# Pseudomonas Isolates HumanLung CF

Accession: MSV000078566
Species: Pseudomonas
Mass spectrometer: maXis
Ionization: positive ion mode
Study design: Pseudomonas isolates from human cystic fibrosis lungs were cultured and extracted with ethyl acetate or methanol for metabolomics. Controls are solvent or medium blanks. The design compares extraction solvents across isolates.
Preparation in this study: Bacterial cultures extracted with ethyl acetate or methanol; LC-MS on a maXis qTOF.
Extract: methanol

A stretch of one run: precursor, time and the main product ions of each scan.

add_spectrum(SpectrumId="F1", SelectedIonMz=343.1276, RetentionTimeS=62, data={121.087: 0.080, 135.966: 0.084, 191.987: 0.098, 199.178: 0.106, 213.063: 0.113, 228.178: 0.097, 253.086: 0.078, 277.151: 0.081, 280.000: 0.075, 343.129: 1.000})

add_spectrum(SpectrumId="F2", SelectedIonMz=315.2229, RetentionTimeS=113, data={157.132: 0.086, 159.090: 0.076, 217.017: 0.089, 238.907: 0.070, 255.033: 0.084, 276.009: 0.073, 295.182: 0.070, 307.704: 0.093, 313.095: 0.113, 315.226: 1.000})

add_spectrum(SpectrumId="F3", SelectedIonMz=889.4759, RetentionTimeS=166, data={197.127: 0.155, 229.152: 0.286, 263.141: 0.096, 286.175: 0.168, 365.217: 0.120, 383.228: 0.584, 627.356: 0.105, 886.490: 0.131, 886.930: 0.090, 889.477: 1.000})

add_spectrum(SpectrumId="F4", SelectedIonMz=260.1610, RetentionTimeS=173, data={130.064: 0.161, 146.056: 0.110, 159.065: 0.108, 186.992: 0.108, 198.092: 0.116, 218.932: 0.122, 224.141: 0.112, 242.151: 0.301, 258.150: 0.354, 260.163: 1.000})

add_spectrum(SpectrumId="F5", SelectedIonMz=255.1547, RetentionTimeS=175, data={125.091: 0.101, 128.014: 0.104, 192.062: 0.103, 206.022: 0.108, 208.063: 0.099, 213.157: 0.110, 237.066: 0.245, 238.221: 0.139, 253.076: 0.103, 255.156: 1.000})

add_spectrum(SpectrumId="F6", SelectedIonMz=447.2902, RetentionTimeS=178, data={111.908: 0.091, 278.076: 0.089, 282.141: 0.104, 300.146: 0.096, 318.768: 0.086, 351.679: 0.099, 386.969: 0.142, 387.980: 0.093, 390.952: 0.088, 447.293: 1.000})

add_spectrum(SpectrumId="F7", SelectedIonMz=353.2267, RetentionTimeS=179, data={56.949: 0.043, 161.109: 0.040, 169.049: 0.044, 207.100: 0.039, 235.128: 0.043, 267.736: 0.056, 342.707: 0.044, 350.144: 0.051, 351.310: 0.043, 353.229: 1.000})

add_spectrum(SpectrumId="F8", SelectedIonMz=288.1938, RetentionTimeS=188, data={159.068: 0.243, 160.070: 0.156, 172.077: 0.156, 184.077: 0.145, 269.301: 0.140, 270.183: 0.483, 271.187: 0.153, 273.213: 0.204, 286.326: 0.182, 288.195: 1.000})

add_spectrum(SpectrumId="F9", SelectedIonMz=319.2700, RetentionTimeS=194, data={160.131: 0.064, 190.068: 0.071, 191.990: 0.074, 237.096: 0.099, 254.900: 0.071, 284.963: 0.066, 315.159: 0.066, 317.101: 0.106, 317.173: 0.068, 319.270: 1.000})

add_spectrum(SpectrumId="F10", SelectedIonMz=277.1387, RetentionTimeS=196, data={145.125: 0.104, 147.070: 0.046, 160.123: 0.046, 183.067: 0.074, 193.971: 0.046, 201.049: 0.047, 219.091: 0.064, 239.233: 0.050, 251.822: 0.050, 277.141: 1.000})

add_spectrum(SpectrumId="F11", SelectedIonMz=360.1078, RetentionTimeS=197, data={121.029: 0.084, 221.072: 0.083, 223.085: 0.071, 314.103: 0.333, 315.109: 0.097, 327.072: 0.073, 342.099: 0.238, 346.091: 0.433, 347.100: 0.128, 360.111: 1.000})

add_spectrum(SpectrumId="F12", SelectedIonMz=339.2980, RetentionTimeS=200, data={153.090: 0.059, 178.076: 0.059, 252.204: 0.076, 296.322: 0.070, 316.166: 0.065, 317.090: 0.062, 321.292: 0.069, 322.275: 0.165, 337.388: 0.062, 339.299: 1.000})
